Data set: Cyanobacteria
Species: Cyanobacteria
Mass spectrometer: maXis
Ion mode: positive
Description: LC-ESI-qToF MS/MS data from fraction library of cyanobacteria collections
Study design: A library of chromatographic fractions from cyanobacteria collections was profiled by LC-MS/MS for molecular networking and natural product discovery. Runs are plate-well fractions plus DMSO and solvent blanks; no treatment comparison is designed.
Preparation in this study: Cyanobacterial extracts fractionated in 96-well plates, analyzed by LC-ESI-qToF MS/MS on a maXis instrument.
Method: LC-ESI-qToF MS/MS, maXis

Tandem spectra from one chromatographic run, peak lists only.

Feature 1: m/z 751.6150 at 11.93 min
[127.040,4] | [142.937,6] | [147.960,5] | [165.060,6] | [243.080,6] | [251.133,4] | [311.261,4] | [312.260,7] | [412.408,5] | [441.289,5] | [495.293,31] | [496.294,25] | [612.501,11] | [613.496,7] | [615.525,6] | [683.434,7] | [709.362,5] | [709.402,6] | [748.564,5] | [748.862,5] | [749.421,8] | [749.518,100]

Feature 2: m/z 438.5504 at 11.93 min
[196.124,76] | [214.251,100] | [296.326,53] | [298.313,57] | [364.732,48] | [369.291,52] | [371.165,45] | [372.162,41] | [389.234,77] | [436.240,76]

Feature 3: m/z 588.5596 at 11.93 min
[121.102,46] | [142.088,46] | [142.938,83] | [197.134,52] | [210.082,43] | [282.266,46] | [293.265,45] | [314.285,50] | [335.256,43] | [411.358,45] | [520.485,48] | [536.490,47] | [543.388,44] | [544.558,51] | [553.397,53] | [554.872,80] | [568.529,71] | [573.516,52] | [586.349,50] | [586.383,51] | [586.490,100] | [588.559,59]

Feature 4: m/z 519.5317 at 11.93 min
[142.940,15] | [144.101,16] | [145.082,13] | [222.910,14] | [226.807,15] | [227.962,18] | [264.269,15] | [270.316,100] | [271.328,24] | [414.273,13] | [430.445,23] | [435.197,18] | [468.767,15] | [471.442,15] | [485.188,17] | [488.499,16] | [496.252,13] | [516.503,16] | [517.258,14] | [517.430,13] | [517.470,28] | [517.702,14]

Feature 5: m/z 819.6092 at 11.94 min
[142.937,18] | [146.117,7] | [157.086,9] | [253.050,8] | [256.034,8] | [305.176,12] | [311.262,8] | [398.236,7] | [495.294,12] | [535.476,11] | [644.440,8] | [659.427,12] | [660.441,7] | [674.406,8] | [739.347,12] | [749.517,39] | [750.519,14] | [751.532,100] | [752.540,27] | [753.540,28] | [817.540,8] | [817.631,8]

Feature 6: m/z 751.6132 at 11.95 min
[103.035,5] | [111.044,6] | [127.048,6] | [142.942,7] | [146.115,5] | [240.156,5] | [314.246,5] | [430.433,6] | [494.562,8] | [495.294,30] | [496.298,15] | [647.479,6] | [648.462,5] | [664.413,5] | [672.160,6] | [675.422,5] | [685.435,7] | [711.376,10] | [747.837,5] | [748.526,10] | [749.518,100] | [749.615,8]

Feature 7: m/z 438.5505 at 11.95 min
[158.959,33] | [212.233,31] | [214.260,44] | [235.110,44] | [270.068,44] | [364.287,34] | [371.167,100] | [371.232,38] | [372.168,32] | [373.047,30] | [389.175,30] | [419.999,34] | [435.230,31] | [436.190,34]

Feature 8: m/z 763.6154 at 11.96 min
[97.028,32] | [161.152,28] | [203.067,27] | [243.088,30] | [259.129,28] | [311.263,52] | [494.569,47] | [495.289,100] | [496.299,27] | [505.392,27] | [509.307,57] | [522.592,48] | [535.320,29] | [641.433,28] | [643.437,49] | [725.365,27] | [727.394,36] | [759.556,34] | [759.616,34] | [760.858,35] | [761.593,40] | [761.870,57]

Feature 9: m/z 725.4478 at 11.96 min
[77.952,4] | [125.940,5] | [142.938,17] | [300.927,6] | [378.327,4] | [467.271,4] | [553.397,4] | [586.498,6] | [588.489,5] | [643.430,7] | [644.429,6] | [645.448,8] | [647.447,10] | [659.422,5] | [685.434,100] | [685.576,4] | [686.438,66] | [687.445,13] | [722.608,4] | [723.364,9] | [723.501,9] | [725.458,6]

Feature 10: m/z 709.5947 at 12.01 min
[142.937,30] | [171.107,13] | [175.125,10] | [203.136,11] | [226.947,10] | [234.992,10] | [235.132,10] | [439.204,13] | [470.441,10] | [494.570,13] | [495.265,19] | [496.264,14] | [498.258,11] | [551.324,10] | [607.390,10] | [629.432,12] | [644.434,17] | [645.448,100] | [646.455,30] | [661.791,10] | [663.448,17] | [707.548,17]

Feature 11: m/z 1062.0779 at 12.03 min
[226.950,5] | [362.925,3] | [535.471,100] | [536.473,31] | [537.477,9] | [549.481,11] | [550.486,3] | [825.653,2]

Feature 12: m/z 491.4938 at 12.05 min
[158.961,35] | [189.786,34] | [214.987,40] | [216.926,46] | [242.280,100] | [261.108,45] | [268.298,42] | [270.244,32] | [270.316,86] | [341.165,40] | [352.900,29] | [377.182,38] | [423.009,45] | [450.341,41] | [459.090,37] | [459.469,45] | [473.470,41] | [488.208,41] | [488.292,33] | [488.839,35] | [489.305,54] | [489.429,63]

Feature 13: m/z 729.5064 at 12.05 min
[125.936,14] | [142.939,25] | [263.128,15] | [281.046,15] | [424.393,15] | [426.425,14] | [589.492,13] | [590.518,14] | [643.421,21] | [645.448,22] | [647.465,17] | [660.437,15] | [661.427,25] | [685.435,100] | [686.440,53] | [687.443,24] | [725.366,17] | [725.513,26] | [726.373,28] | [727.370,36] | [727.509,92] | [728.005,57]

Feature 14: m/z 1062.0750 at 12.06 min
[80.910,4] | [116.068,4] | [224.269,6] | [225.065,4] | [311.269,5] | [441.182,4] | [443.987,4] | [493.452,5] | [497.285,5] | [498.907,10] | [535.468,100] | [536.472,40] | [536.615,4] | [537.476,23] | [538.493,5] | [548.470,4] | [549.477,13] | [550.480,11] | [556.237,4] | [643.437,6] | [1058.667,8] | [1059.600,4]

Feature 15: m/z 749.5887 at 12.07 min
[135.113,28] | [142.940,56] | [158.964,37] | [164.926,29] | [165.139,28] | [193.189,28] | [226.946,27] | [352.284,28] | [473.308,42] | [494.574,59] | [495.291,100] | [496.288,42] | [497.302,83] | [498.311,42] | [622.527,30] | [630.456,30] | [681.445,28] | [734.612,30] | [746.419,32] | [746.833,88] | [747.487,73] | [747.852,66]

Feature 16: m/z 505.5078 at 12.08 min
[226.953,72] | [254.289,72] | [256.273,61] | [270.316,70] | [293.135,75] | [340.273,56] | [371.152,52] | [371.182,56] | [388.865,56] | [435.065,58] | [439.139,100] | [464.177,84] | [480.733,66] | [486.338,69] | [491.485,58] | [503.307,58] | [503.364,39] | [503.404,48] | [503.484,62]

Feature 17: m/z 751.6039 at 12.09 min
[150.139,9] | [164.926,8] | [226.947,15] | [285.151,8] | [317.096,10] | [357.156,8] | [432.914,8] | [495.291,27] | [496.286,19] | [497.306,8] | [550.374,8] | [669.153,8] | [685.353,10] | [709.362,18] | [720.326,8] | [736.026,9] | [736.593,9] | [740.644,8] | [747.854,16] | [748.603,8] | [748.843,10] | [749.513,100]

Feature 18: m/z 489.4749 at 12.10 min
[158.971,79] | [193.081,81] | [216.923,87] | [226.961,77] | [288.281,81] | [307.804,77] | [324.989,100] | [350.979,94] | [403.263,85] | [421.244,83] | [423.964,100] | [424.120,85] | [486.492,79] | [487.001,85] | [487.321,98] | [487.358,89] | [487.414,96] | [487.510,81]

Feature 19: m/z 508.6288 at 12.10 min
[125.837,39] | [226.954,35] | [242.278,36] | [243.280,35] | [254.287,68] | [256.259,34] | [256.298,35] | [260.145,36] | [270.315,34] | [282.315,35] | [284.289,59] | [284.332,34] | [409.480,46] | [427.424,34] | [436.473,44] | [445.242,45] | [464.524,66] | [468.406,34] | [477.460,64] | [505.457,100] | [506.468,58] | [506.518,41]

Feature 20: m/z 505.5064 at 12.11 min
[169.087,44] | [256.264,56] | [256.302,46] | [264.243,39] | [270.311,33] | [284.296,79] | [284.338,46] | [312.327,41] | [339.242,51] | [339.807,36] | [357.141,35] | [392.925,49] | [400.395,41] | [429.901,40] | [439.156,46] | [485.417,34] | [502.328,34] | [502.469,47] | [503.318,38] | [503.386,56] | [503.441,100] | [503.495,50]

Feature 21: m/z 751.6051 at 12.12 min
[146.118,22] | [158.966,22] | [164.921,70] | [226.952,30] | [243.172,24] | [257.236,20] | [366.277,22] | [414.262,18] | [416.334,19] | [549.474,22] | [619.350,18] | [646.465,21] | [650.504,18] | [681.512,19] | [685.425,43] | [686.466,18] | [709.374,23] | [747.560,20] | [747.872,21] | [747.990,18] | [749.516,100] | [749.580,39]

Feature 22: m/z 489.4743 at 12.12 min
[70.891,48] | [124.096,52] | [205.085,50] | [216.925,85] | [242.288,55] | [294.282,38] | [352.894,38] | [354.897,48] | [357.147,45] | [425.125,54] | [444.404,40] | [446.983,39] | [486.491,37] | [487.368,100]

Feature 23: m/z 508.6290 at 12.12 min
[144.134,60] | [226.260,69] | [226.954,90] | [236.237,57] | [240.267,57] | [256.266,69] | [256.302,55] | [265.247,73] | [283.203,58] | [284.341,100] | [285.293,64] | [306.894,57] | [356.383,61] | [357.349,79] | [383.104,61] | [395.292,67] | [427.430,57] | [439.154,64] | [462.311,66] | [464.449,60] | [475.817,55] | [506.256,58]

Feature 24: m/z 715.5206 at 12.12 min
[142.940,49] | [144.933,11] | [198.968,8] | [367.336,8] | [435.228,7] | [440.048,8] | [568.152,7] | [578.511,11] | [579.504,11] | [613.126,7] | [631.443,9] | [644.441,11] | [645.451,65] | [646.450,47] | [647.463,100] | [648.467,59] | [649.480,17] | [712.594,10] | [713.372,10] | [713.433,36] | [713.567,9] | [713.612,14]

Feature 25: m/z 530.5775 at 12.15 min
[189.047,32] | [205.114,31] | [226.952,100] | [269.268,49] | [274.184,36] | [292.996,35] | [321.202,43] | [361.279,31] | [363.931,32] | [395.058,37] | [406.009,32] | [417.740,43] | [437.160,32] | [455.470,33] | [459.445,39] | [479.679,38] | [519.498,34] | [527.474,36] | [527.524,35] | [528.018,54] | [528.487,77] | [528.548,63]

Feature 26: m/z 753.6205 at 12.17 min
[164.922,24] | [166.913,13] | [238.226,16] | [243.091,27] | [296.165,13] | [329.225,13] | [343.176,15] | [495.287,17] | [617.377,15] | [635.914,15] | [645.458,19] | [649.502,86] | [650.512,24] | [658.643,13] | [683.539,16] | [685.377,18] | [686.453,13] | [692.495,14] | [710.391,14] | [733.939,15] | [749.644,14] | [751.527,100]

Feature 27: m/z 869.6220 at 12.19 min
[99.042,3] | [142.934,3] | [226.950,4] | [259.079,5] | [299.068,4] | [395.108,3] | [497.306,12] | [498.315,4] | [537.279,3] | [545.311,5] | [545.492,3] | [566.892,3] | [585.305,3] | [801.546,100] | [802.460,3] | [802.552,38] | [803.547,15] | [804.550,5] | [823.534,6] | [824.562,4] | [867.581,3] | [867.803,3]

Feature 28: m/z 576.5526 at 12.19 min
[164.919,57] | [236.133,76] | [254.279,54] | [321.140,75] | [371.155,61] | [372.160,57] | [391.207,75] | [407.189,58] | [446.389,58] | [461.224,61] | [462.674,61] | [466.525,65] | [492.571,68] | [507.131,69] | [510.470,76] | [517.725,90] | [536.578,65] | [573.471,69] | [573.519,83] | [573.576,58] | [574.398,67] | [574.562,100]

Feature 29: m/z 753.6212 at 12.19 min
[142.938,12] | [232.906,16] | [263.076,13] | [300.901,26] | [307.200,13] | [313.220,14] | [463.449,14] | [495.293,19] | [621.394,13] | [645.432,13] | [649.503,26] | [650.502,14] | [659.454,15] | [685.379,21] | [685.435,32] | [689.449,13] | [697.844,13] | [711.334,13] | [724.475,13] | [750.522,19] | [750.583,15] | [751.533,100]

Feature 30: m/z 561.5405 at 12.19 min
[123.115,12] | [128.938,11] | [137.096,12] | [142.937,54] | [189.164,11] | [208.202,11] | [223.016,12] | [226.950,16] | [251.239,14] | [397.211,12] | [427.431,14] | [445.754,11] | [476.124,14] | [477.473,14] | [478.477,17] | [493.119,12] | [495.480,11] | [515.255,12] | [521.358,14] | [558.482,39] | [559.381,100] | [559.504,39]

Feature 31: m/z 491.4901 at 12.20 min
[207.996,34] | [238.257,31] | [242.285,45] | [243.289,30] | [268.301,36] | [270.314,100] | [292.795,34] | [318.799,34] | [340.214,43] | [354.071,30] | [357.139,46] | [366.375,30] | [382.293,34] | [404.230,33] | [413.920,31] | [484.257,40] | [488.362,49] | [488.488,32] | [489.324,74] | [489.424,57] | [489.808,35] | [489.947,30]

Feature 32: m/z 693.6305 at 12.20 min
[142.943,75] | [144.937,66] | [221.012,55] | [226.946,74] | [251.125,63] | [303.268,61] | [311.287,76] | [354.169,59] | [426.401,53] | [615.348,59] | [623.539,68] | [627.532,79] | [648.470,78] | [649.466,69] | [650.471,76] | [685.344,60] | [690.279,62] | [690.779,58] | [691.461,100] | [691.479,81] | [691.538,84] | [691.772,59]

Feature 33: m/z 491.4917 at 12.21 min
[158.966,24] | [197.197,22] | [235.784,24] | [242.285,24] | [243.109,27] | [243.922,32] | [245.098,21] | [270.315,100] | [277.143,23] | [284.261,24] | [335.255,24] | [358.876,28] | [373.254,30] | [421.240,25] | [425.130,27] | [440.998,23] | [448.830,24] | [467.195,26] | [488.323,22] | [489.328,73] | [489.426,65] | [489.820,29]

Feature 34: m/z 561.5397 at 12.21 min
[142.939,100] | [158.961,29] | [195.102,27] | [226.949,44] | [257.261,26] | [283.272,28] | [289.288,28] | [301.289,27] | [321.276,26] | [330.308,28] | [330.858,52] | [392.408,28] | [459.448,28] | [459.490,29] | [479.470,42] | [491.448,32] | [492.445,39] | [496.467,36] | [513.507,27] | [559.378,92] | [559.475,31] | [559.515,72]

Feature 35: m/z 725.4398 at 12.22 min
[100.089,3] | [142.939,12] | [219.185,4] | [232.902,3] | [294.079,4] | [385.181,4] | [438.787,4] | [547.357,3] | [643.435,14] | [644.439,7] | [645.447,18] | [646.452,7] | [647.473,11] | [648.462,3] | [648.503,5] | [685.433,100] | [685.624,4] | [686.436,31] | [687.438,14] | [722.495,8] | [723.361,5] | [723.522,3]

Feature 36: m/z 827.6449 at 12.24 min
[185.038,23] | [226.948,31] | [234.908,23] | [255.022,20] | [339.282,52] | [354.892,19] | [376.321,23] | [517.276,20] | [523.324,100] | [524.327,29] | [545.308,41] | [558.840,21] | [570.391,20] | [571.456,20] | [589.370,20] | [641.419,27] | [692.467,21] | [718.953,20] | [729.562,20] | [760.587,19] | [824.539,23] | [825.583,33]

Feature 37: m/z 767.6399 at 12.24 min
[142.936,84] | [212.117,32] | [226.953,58] | [270.250,37] | [311.933,34] | [362.925,60] | [430.907,88] | [644.435,69] | [645.456,33] | [647.458,42] | [648.460,49] | [723.328,35] | [725.373,100] | [726.370,43] | [727.395,38] | [728.393,41] | [763.532,35] | [764.541,39] | [765.508,55] | [765.583,39] | [765.616,58] | [767.639,46]

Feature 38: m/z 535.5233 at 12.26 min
[531.530,100]

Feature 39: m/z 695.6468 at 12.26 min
[142.939,30] | [224.084,31] | [226.955,37] | [228.135,30] | [262.160,27] | [286.954,34] | [294.940,24] | [341.051,29] | [362.943,27] | [384.197,27] | [426.403,26] | [435.255,24] | [490.867,25] | [539.485,24] | [616.024,25] | [619.283,27] | [632.427,28] | [651.435,29] | [659.422,57] | [692.469,46] | [692.748,30] | [693.558,100]

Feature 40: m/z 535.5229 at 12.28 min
[532.537,100]

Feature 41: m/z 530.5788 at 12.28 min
[161.131,54] | [177.155,60] | [226.950,100] | [235.073,60] | [255.165,56] | [255.289,74] | [374.386,57] | [432.427,49] | [466.934,53] | [497.862,54] | [514.398,49] | [520.050,50] | [521.880,88] | [527.235,71] | [527.390,56] | [528.552,44] | [528.909,49]

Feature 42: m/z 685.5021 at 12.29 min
[142.939,69] | [142.958,19] | [147.087,18] | [164.920,66] | [177.089,20] | [232.909,39] | [232.945,17] | [315.220,17] | [404.914,19] | [434.297,18] | [445.313,19] | [549.485,40] | [567.890,18] | [617.379,37] | [621.430,27] | [643.428,23] | [644.472,19] | [645.451,100] | [646.453,44] | [647.461,70] | [681.534,19] | [683.432,28]

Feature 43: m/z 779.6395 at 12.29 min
[142.936,46] | [226.954,19] | [297.080,15] | [362.938,16] | [413.326,15] | [494.565,21] | [522.601,19] | [643.441,18] | [645.446,100] | [646.449,42] | [647.458,38] | [648.465,33] | [659.422,21] | [675.515,60] | [676.520,46] | [677.530,15] | [699.560,16] | [776.293,18] | [776.533,28] | [776.596,15] | [776.958,15] | [777.923,15]

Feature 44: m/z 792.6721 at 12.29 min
[142.940,19] | [312.675,11] | [469.273,16] | [497.309,20] | [508.545,11] | [550.496,10] | [635.572,11] | [645.444,45] | [647.456,20] | [649.465,19] | [657.335,11] | [709.727,11] | [723.365,11] | [725.516,100] | [726.522,68] | [726.622,11] | [727.370,12] | [727.523,14] | [728.508,19] | [790.552,12] | [790.628,12] | [791.014,11]

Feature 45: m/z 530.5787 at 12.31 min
[165.167,56] | [180.183,59] | [226.951,100] | [238.964,45] | [257.077,45] | [277.184,45] | [307.278,53] | [312.321,60] | [318.320,46] | [326.836,42] | [362.922,45] | [425.339,44] | [435.897,45] | [443.432,48] | [471.418,45] | [492.471,41] | [496.866,56] | [509.273,42] | [528.383,41] | [528.552,63] | [528.597,42]

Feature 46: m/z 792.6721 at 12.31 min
[142.940,13] | [259.081,11] | [286.275,6] | [407.241,7] | [469.281,8] | [497.321,7] | [630.568,7] | [643.427,9] | [644.441,9] | [645.453,9] | [646.449,7] | [647.470,13] | [723.356,8] | [725.375,10] | [725.443,8] | [725.519,100] | [726.523,36] | [727.395,13] | [727.522,9] | [728.526,7] | [757.033,7] | [790.558,7]

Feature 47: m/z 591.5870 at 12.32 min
[142.937,41] | [159.120,39] | [164.914,28] | [257.236,32] | [272.254,28] | [309.258,27] | [313.281,27] | [385.179,30] | [456.261,27] | [494.573,35] | [521.164,28] | [525.279,26] | [549.395,100] | [550.406,45] | [551.411,40] | [574.378,27] | [588.507,45] | [588.617,27] | [589.388,54] | [589.493,60] | [589.739,31] | [590.071,35]

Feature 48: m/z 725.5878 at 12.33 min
[142.938,29] | [144.935,9] | [164.881,7] | [208.205,9] | [285.244,8] | [314.279,8] | [469.275,37] | [497.308,39] | [498.311,27] | [549.544,9] | [643.432,25] | [644.442,12] | [645.446,32] | [646.451,21] | [647.461,22] | [685.435,100] | [686.439,45] | [686.545,7] | [687.446,15] | [704.470,8] | [723.357,15] | [723.481,9]

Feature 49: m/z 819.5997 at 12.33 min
[164.919,3] | [259.082,2] | [495.293,3] | [496.293,4] | [497.308,11] | [498.312,5] | [751.533,100] | [752.537,40] | [753.540,10] | [754.541,4] | [773.512,6] | [774.512,2] | [817.596,3]

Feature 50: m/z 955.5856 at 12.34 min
[142.937,5] | [146.056,7] | [158.965,7] | [185.039,6] | [226.953,19] | [285.104,6] | [495.298,10] | [496.305,5] | [497.310,7] | [498.313,8] | [535.291,8] | [536.302,6] | [537.467,8] | [751.534,100] | [751.678,7] | [752.539,43] | [753.542,20] | [773.518,15] | [906.237,6] | [909.488,24] | [910.489,20] | [952.649,7]

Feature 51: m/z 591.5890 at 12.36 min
[142.935,43] | [272.286,27] | [276.255,29] | [387.156,23] | [426.940,21] | [428.866,21] | [438.867,23] | [455.338,25] | [494.457,21] | [515.026,21] | [515.252,20] | [516.251,23] | [516.436,19] | [521.259,24] | [530.457,22] | [549.395,50] | [552.444,23] | [588.922,19] | [589.385,100] | [589.460,23] | [589.505,20] | [589.593,23]

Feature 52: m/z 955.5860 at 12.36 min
[158.966,7] | [226.952,10] | [259.075,9] | [388.285,7] | [440.273,7] | [452.041,8] | [452.518,9] | [534.286,8] | [535.281,11] | [536.289,12] | [537.300,16] | [538.323,7] | [647.325,8] | [751.532,100] | [752.534,84] | [753.541,9] | [773.513,17] | [774.518,8] | [816.780,7] | [909.488,29] | [910.496,20] | [911.492,7]

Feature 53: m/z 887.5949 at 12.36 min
[166.058,2] | [175.120,2] | [254.267,2] | [311.255,3] | [375.220,2] | [398.308,2] | [450.278,2] | [475.319,3] | [495.221,2] | [495.289,4] | [497.308,8] | [498.311,5] | [535.294,3] | [575.251,3] | [627.542,2] | [751.530,100] | [752.536,43] | [753.536,13] | [754.542,4] | [884.853,2] | [885.522,2] | [885.635,3]

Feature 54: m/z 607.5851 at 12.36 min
[201.157,54] | [209.071,50] | [254.283,50] | [266.247,78] | [276.244,55] | [281.290,52] | [285.292,49] | [338.335,49] | [380.316,46] | [424.813,55] | [478.920,44] | [497.388,52] | [506.558,48] | [508.555,95] | [509.536,45] | [520.583,66] | [531.581,44] | [536.575,46] | [589.646,49] | [605.346,65] | [605.417,100] | [605.515,89]

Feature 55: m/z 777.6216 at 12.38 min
[118.123,20] | [142.935,15] | [219.209,25] | [339.291,15] | [405.400,20] | [419.328,18] | [429.348,22] | [442.234,17] | [495.292,100] | [496.299,20] | [497.305,24] | [523.326,55] | [524.322,28] | [537.475,20] | [572.819,15] | [583.152,16] | [645.439,40] | [675.505,32] | [699.567,41] | [700.565,16] | [774.616,30] | [775.615,25]

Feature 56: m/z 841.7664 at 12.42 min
[118.056,5] | [142.937,9] | [270.854,4] | [291.190,8] | [337.216,5] | [464.183,5] | [495.294,14] | [496.306,4] | [498.317,4] | [523.321,16] | [533.395,4] | [556.550,4] | [573.480,5] | [585.448,6] | [591.475,5] | [591.533,6] | [642.424,4] | [770.209,5] | [776.645,4] | [777.548,100] | [778.553,20] | [779.551,9]

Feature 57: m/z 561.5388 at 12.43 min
[135.116,29] | [280.327,22] | [282.269,26] | [335.399,22] | [341.053,26] | [379.173,23] | [472.239,23] | [472.334,24] | [473.931,22] | [474.806,23] | [478.464,23] | [478.764,23] | [493.474,34] | [516.310,25] | [518.483,24] | [522.446,23] | [555.280,26] | [558.636,23] | [559.313,24] | [559.381,100] | [559.471,26] | [559.518,37]

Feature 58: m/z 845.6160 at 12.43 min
[197.142,4] | [311.262,7] | [495.294,10] | [496.295,6] | [523.318,7] | [524.330,5] | [546.335,4] | [551.501,5] | [644.443,5] | [645.442,6] | [723.336,5] | [777.547,100] | [777.652,5] | [778.553,54] | [778.680,4] | [779.553,21] | [780.547,5] | [781.414,4] | [799.521,6] | [800.536,4] | [842.687,10] | [843.700,12]

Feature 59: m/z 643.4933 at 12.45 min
[137.894,14] | [142.937,100] | [257.208,15] | [280.106,17] | [301.204,15] | [334.234,14] | [359.191,15] | [371.167,14] | [383.260,19] | [389.278,18] | [401.308,16] | [507.133,14] | [576.500,21] | [607.396,16] | [611.410,14] | [625.561,16] | [628.299,25] | [640.303,16] | [640.449,22] | [640.937,48] | [641.445,27] | [641.603,14]

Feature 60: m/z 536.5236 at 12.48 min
[142.937,59] | [170.005,61] | [226.949,67] | [265.957,55] | [278.278,71] | [280.260,61] | [284.312,74] | [290.800,70] | [298.341,57] | [298.918,65] | [318.796,57] | [380.782,90] | [441.314,78] | [469.242,77] | [471.789,70] | [492.537,68] | [496.475,57] | [497.722,55] | [503.299,58] | [534.555,83] | [534.765,88] | [536.524,100]

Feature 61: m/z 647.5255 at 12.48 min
[142.938,100] | [143.936,10] | [144.934,14] | [158.968,15] | [160.947,9] | [184.100,10] | [216.135,11] | [226.953,10] | [282.321,17] | [295.252,10] | [313.204,10] | [325.363,10] | [343.320,10] | [577.508,9] | [578.510,9] | [579.510,9] | [599.277,9] | [628.290,14] | [630.299,9] | [644.427,35] | [644.660,11] | [645.446,96]

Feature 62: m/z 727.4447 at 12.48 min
[142.942,51] | [147.116,9] | [226.957,17] | [243.097,10] | [426.403,12] | [469.238,10] | [546.289,10] | [588.532,15] | [589.534,12] | [590.522,13] | [643.432,26] | [644.444,12] | [645.447,48] | [646.449,20] | [647.453,21] | [685.433,100] | [686.435,47] | [687.446,31] | [723.594,13] | [724.354,13] | [725.373,45] | [725.516,22]
